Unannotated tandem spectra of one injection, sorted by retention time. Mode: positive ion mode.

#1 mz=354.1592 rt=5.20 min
mz	rel. int.
354.160	1.000
215.022	0.347
149.061	0.215
107.084	0.198
105.032	0.189
197.013	0.187
352.213	0.150
351.212	0.135
160.989	0.122
109.101	0.103
81.071	0.099
179.002	0.097
95.085	0.087

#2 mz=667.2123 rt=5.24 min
mz	rel. int.
337.104	1.000
353.099	0.835
354.102	0.170
338.106	0.156
335.219	0.118
609.255	0.029
339.110	0.025
335.179	0.023
351.181	0.021
336.223	0.016
355.102	0.016
622.026	0.015
371.211	0.013
549.227	0.012
369.196	0.012
351.220	0.011

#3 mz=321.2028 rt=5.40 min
mz	rel. int.
321.202	1.000
215.022	0.169
319.187	0.101
197.012	0.094
105.033	0.079
105.068	0.064
237.061	0.050
163.074	0.043
177.056	0.039
133.100	0.038

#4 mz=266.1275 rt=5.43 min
mz	rel. int.
237.064	1.000
219.053	0.940
128.985	0.336
201.041	0.246
126.969	0.221
162.992	0.206
190.986	0.203
149.049	0.196
144.979	0.193
140.005	0.193
221.067	0.182
208.995	0.179
146.996	0.175
167.057	0.154
147.032	0.153
110.975	0.147
114.006	0.127
183.032	0.123
181.001	0.119
131.038	0.118
223.048	0.107
161.046	0.104
247.051	0.104
207.054	0.100
165.008	0.098
100.988	0.095
172.972	0.085
203.057	0.083
225.063	0.083
215.022	0.081
189.043	0.080
71.013	0.080
126.006	0.079
108.958	0.078
148.976	0.077
202.043	0.068

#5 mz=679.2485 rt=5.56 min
mz	rel. int.
365.136	1.000
337.104	0.560
366.139	0.269
338.107	0.136
367.143	0.035
335.223	0.028
385.191	0.025
391.084	0.023
337.032	0.021
409.166	0.020
485.070	0.017
677.428	0.016
293.173	0.013
373.079	0.013
363.212	0.013
149.057	0.011
243.095	0.011

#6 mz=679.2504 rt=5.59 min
mz	rel. int.
365.135	1.000
337.104	0.614
366.138	0.273
338.108	0.093
367.142	0.057
391.090	0.024
369.195	0.023
339.110	0.021
351.180	0.021
385.183	0.019
149.057	0.018
285.060	0.016
379.113	0.016
363.175	0.015
365.225	0.014
383.174	0.013
392.089	0.013
409.164	0.013

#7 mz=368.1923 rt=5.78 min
mz	rel. int.
180.989	1.000
152.994	0.860
162.979	0.449
199.000	0.193
134.983	0.166
181.993	0.068
366.136	0.043
153.998	0.032
163.981	0.031
237.051	0.025
171.005	0.024
197.010	0.022
105.033	0.019
215.020	0.018
182.993	0.015

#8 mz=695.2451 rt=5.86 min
mz	rel. int.
381.130	1.000
382.133	0.227
337.103	0.227
338.109	0.050
383.136	0.031
369.192	0.025
335.223	0.023
371.208	0.019
387.207	0.017
149.060	0.015
259.094	0.014
269.108	0.012
693.441	0.011
341.187	0.011
243.100	0.010
373.222	0.010
381.252	0.010
409.163	0.010

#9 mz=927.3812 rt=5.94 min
mz	rel. int.
927.381	1.000
867.361	0.250
807.337	0.095
868.361	0.094
808.341	0.049
365.211	0.045
747.328	0.036
425.231	0.027
869.357	0.020
305.193	0.018
485.254	0.016
369.203	0.015
627.285	0.015
748.305	0.014
426.230	0.013
749.325	0.013
687.297	0.013
507.233	0.012
324.200	0.012
688.294	0.012

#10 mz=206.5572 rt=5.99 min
mz	rel. int.
105.034	1.000
197.012	0.820
179.001	0.442
95.049	0.177
160.988	0.174
77.039	0.168
150.984	0.135
168.993	0.084
117.000	0.075
106.037	0.066
198.016	0.065
184.001	0.041

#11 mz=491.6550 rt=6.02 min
mz	rel. int.
334.096	1.000
149.059	0.621
105.033	0.395
475.106	0.292
371.080	0.119
335.099	0.119
215.022	0.106
285.064	0.090
389.090	0.087
476.109	0.080
197.012	0.068
150.063	0.067
267.054	0.059
179.001	0.039
184.073	0.038
345.064	0.036
106.036	0.031
273.078	0.028
372.084	0.026
336.094	0.024
477.109	0.020
390.093	0.018
160.991	0.017
249.043	0.012
286.067	0.012

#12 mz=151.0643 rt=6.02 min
mz	rel. int.
105.034	1.000
95.049	0.328
77.038	0.246
149.059	0.172
106.037	0.165
96.052	0.037
78.042	0.029

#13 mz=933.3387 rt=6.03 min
mz	rel. int.
619.224	1.000
620.226	0.356
637.234	0.111
621.226	0.102
469.047	0.080
638.237	0.038
622.225	0.021
451.036	0.016
470.048	0.015
623.220	0.014
639.234	0.012
660.250	0.012

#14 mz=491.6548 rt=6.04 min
mz	rel. int.
334.096	1.000
149.059	0.607
105.033	0.384
475.106	0.285
335.099	0.122
371.080	0.121
215.022	0.110
389.090	0.089
285.064	0.089
476.109	0.073
197.012	0.069
267.054	0.060
150.063	0.057
179.002	0.038
345.064	0.031
106.036	0.031
273.078	0.026
372.083	0.025
336.094	0.023
390.094	0.021
477.111	0.016
160.991	0.016
286.067	0.013
249.043	0.012
184.073	0.010

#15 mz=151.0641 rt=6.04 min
mz	rel. int.
105.035	1.000
95.049	0.348
77.038	0.261
149.059	0.161
106.038	0.142
96.052	0.037
78.042	0.029

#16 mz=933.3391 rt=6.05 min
mz	rel. int.
619.224	1.000
620.227	0.360
637.233	0.111
621.225	0.106
469.046	0.085
638.237	0.035
622.226	0.023
451.035	0.017
623.218	0.016
470.050	0.015
660.249	0.012
639.233	0.010

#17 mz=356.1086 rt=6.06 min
mz	rel. int.
149.059	1.000
105.033	0.502
215.022	0.168
197.012	0.086
119.048	0.070
311.079	0.064
179.001	0.058
285.065	0.053
150.062	0.044
267.053	0.037
160.991	0.027
106.036	0.023
163.027	0.020
181.038	0.018
95.048	0.014
216.026	0.011
233.032	0.010

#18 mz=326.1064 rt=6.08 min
mz	rel. int.
149.059	1.000
105.033	0.856
199.044	0.156
150.064	0.140
225.059	0.067
106.036	0.054
77.038	0.047
268.261	0.047
95.047	0.042
163.073	0.040
303.071	0.037
181.032	0.029
269.088	0.029
207.051	0.025
109.064	0.022
201.046	0.022
226.061	0.021
163.023	0.020

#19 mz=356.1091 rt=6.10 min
mz	rel. int.
149.059	1.000
105.033	0.442
215.021	0.161
197.012	0.087
311.078	0.059
119.049	0.057
285.066	0.044
179.002	0.039
267.055	0.036
150.063	0.033
95.050	0.022
160.990	0.017
163.030	0.016
145.017	0.016
106.036	0.014
293.071	0.014
181.038	0.013

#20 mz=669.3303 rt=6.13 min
mz	rel. int.
373.226	1.000
391.235	0.353
374.228	0.245
669.328	0.209
355.215	0.121
353.076	0.066
392.239	0.061
371.212	0.046
337.102	0.029
375.228	0.028
356.220	0.024
149.061	0.023
372.210	0.017
338.104	0.017
667.313	0.017
396.242	0.017
407.055	0.015
377.223	0.014
369.193	0.014
353.201	0.013
337.204	0.013
334.093	0.012
389.220	0.011

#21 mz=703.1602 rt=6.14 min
mz	rel. int.
407.056	1.000
409.054	0.280
408.060	0.197
389.047	0.154
391.042	0.062
149.058	0.062
285.063	0.061
410.056	0.045
267.053	0.042
371.078	0.034
215.022	0.033
390.049	0.028
337.100	0.024
389.226	0.021
197.011	0.020
389.195	0.020
411.050	0.019
389.263	0.017
365.133	0.014
387.205	0.013
393.258	0.013
425.076	0.011

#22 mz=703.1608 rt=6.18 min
mz	rel. int.
407.057	1.000
409.054	0.324
408.060	0.173
389.047	0.133
149.058	0.062
285.064	0.057
215.021	0.054
410.060	0.048
391.048	0.046
337.104	0.045
390.051	0.041
267.051	0.038
425.068	0.033
371.081	0.032
411.053	0.025
391.156	0.023
430.074	0.019
387.073	0.019
427.065	0.018
365.135	0.018
150.062	0.018
386.041	0.017
406.971	0.016
393.260	0.016
389.097	0.016
387.214	0.015
391.244	0.015
387.171	0.013
389.222	0.013
271.073	0.012
392.153	0.012
184.071	0.012
385.037	0.011
353.195	0.011
391.193	0.011
430.039	0.011

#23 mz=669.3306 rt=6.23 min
mz	rel. int.
373.225	1.000
337.105	0.695
391.235	0.357
355.215	0.228
669.329	0.201
374.229	0.198
338.107	0.135
392.239	0.070
371.209	0.066
233.079	0.040
353.096	0.038
261.102	0.032
353.198	0.029
356.220	0.028
339.250	0.025
372.214	0.020
375.226	0.020
369.196	0.019
393.238	0.018
396.247	0.017
389.220	0.016
339.110	0.016
247.086	0.014
353.161	0.013
407.059	0.012
539.202	0.012
149.059	0.011
340.255	0.011
357.209	0.011
373.128	0.011
372.092	0.010
229.078	0.010

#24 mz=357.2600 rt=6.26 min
mz	rel. int.
357.261	1.000
163.074	0.147
105.032	0.092
355.217	0.046
355.281	0.045
149.059	0.041
231.051	0.024
193.006	0.024
97.065	0.023
215.020	0.021
217.078	0.018
247.081	0.018

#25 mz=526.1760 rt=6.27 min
mz	rel. int.
526.174	1.000
305.099	0.897
261.110	0.496
409.126	0.472
157.082	0.444
403.172	0.270
149.059	0.192
391.086	0.131
215.022	0.121
373.223	0.117
410.124	0.116
184.072	0.105
306.108	0.095
262.113	0.087
153.092	0.085
337.102	0.085
95.084	0.074
105.035	0.074
305.055	0.074
285.065	0.072
247.083	0.070
83.051	0.070
109.064	0.069
121.100	0.068
392.089	0.068
189.011	0.067
197.016	0.060
243.103	0.060
295.046	0.059

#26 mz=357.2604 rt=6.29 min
mz	rel. int.
357.260	1.000
249.064	0.145
163.075	0.077
105.033	0.075
231.054	0.043
193.001	0.042
149.059	0.041
267.072	0.036
355.280	0.032
142.160	0.026
213.048	0.020
174.991	0.019
333.125	0.018
215.022	0.017
153.090	0.015
285.063	0.013

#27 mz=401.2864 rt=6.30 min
mz	rel. int.
401.288	1.000
149.058	0.121
105.033	0.061
197.012	0.058
215.022	0.054
399.308	0.040
179.001	0.028
285.062	0.025
399.075	0.019
267.064	0.013
147.043	0.012
163.076	0.012
160.989	0.012

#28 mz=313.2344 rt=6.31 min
mz	rel. int.
149.059	1.000
105.033	0.375
313.235	0.150
150.063	0.058
293.210	0.036
106.037	0.015
95.047	0.013
193.002	0.011
215.024	0.011
249.064	0.011

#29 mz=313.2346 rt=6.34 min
mz	rel. int.
149.059	1.000
105.033	0.348
313.235	0.186
150.063	0.066
106.036	0.020
293.212	0.017
215.022	0.013

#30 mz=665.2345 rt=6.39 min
mz	rel. int.
351.119	1.000
337.104	0.741
352.124	0.230
338.108	0.156
353.124	0.030
663.430	0.025
339.106	0.020
371.209	0.015
335.220	0.012

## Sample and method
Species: Homo sapiens
Acquired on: maXis
Preparation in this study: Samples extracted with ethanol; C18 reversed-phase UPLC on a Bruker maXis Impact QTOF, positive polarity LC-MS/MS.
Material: oral cavity swab
Method: C18 RP-UPLC maXis Impact positive mode
Clinical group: healthy late preterm infant
Tags: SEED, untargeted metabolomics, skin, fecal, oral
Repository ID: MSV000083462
